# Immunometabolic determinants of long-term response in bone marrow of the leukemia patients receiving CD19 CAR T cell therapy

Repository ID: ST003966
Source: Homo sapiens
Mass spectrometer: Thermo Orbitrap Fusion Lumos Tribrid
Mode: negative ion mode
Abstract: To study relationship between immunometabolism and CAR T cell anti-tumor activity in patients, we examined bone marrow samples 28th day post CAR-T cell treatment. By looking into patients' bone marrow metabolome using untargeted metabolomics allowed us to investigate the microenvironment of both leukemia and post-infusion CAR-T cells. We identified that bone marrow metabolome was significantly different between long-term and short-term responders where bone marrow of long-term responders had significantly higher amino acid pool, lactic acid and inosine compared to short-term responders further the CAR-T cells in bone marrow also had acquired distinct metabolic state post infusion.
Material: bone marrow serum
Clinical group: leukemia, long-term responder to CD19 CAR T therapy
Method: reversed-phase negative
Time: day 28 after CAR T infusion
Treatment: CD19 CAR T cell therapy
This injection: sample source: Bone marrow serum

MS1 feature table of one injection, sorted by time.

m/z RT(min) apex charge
291.007 8.62 2.3e6 -
403.989 8.62 1.6e6 -
861.306 8.62 1.5e6 1
424.047 8.62 1.5e6 -
301.106 8.63 1.2e7 1
581.237 8.63 3.6e6 -
470.258 8.64 7.5e6 1
240.991 8.64 2.8e6 -
556.325 8.65 3.8e6 1
387.181 8.65 1.7e6 1
567.317 8.66 4.5e6 1
541.334 8.66 1.7e6 -
505.208 8.67 2.7e6 -
243.160 8.67 1.6e6 -
549.307 8.69 3.0e6 1
256.985 8.70 4.4e6 -
419.229 8.72 1.7e6 -
607.349 8.73 1.9e6 -
209.155 8.73 1.5e6 -
253.145 8.74 2.0e6 -
485.101 8.75 3.8e6 1
376.200 8.76 3.3e6 2
753.407 8.77 4.9e6 1
241.087 8.78 2.2e6 -
611.381 8.82 1.5e6 1
448.307 8.83 6.4e7 1
425.182 8.83 1.1e7 1
607.349 8.83 6.1e6 1
391.285 8.83 4.9e6 1
437.291 8.83 3.9e6 1
516.294 8.83 3.3e6 1
548.232 8.83 1.7e6 1
314.989 8.84 2.4e6 -
274.976 8.87 2.7e6 -
469.106 8.88 2.0e6 1
567.350 8.89 1.7e6 -
323.014 8.92 1.9e6 -
498.290 8.93 1.4e7 1
609.365 8.96 6.2e6 1
293.176 8.96 5.0e6 1
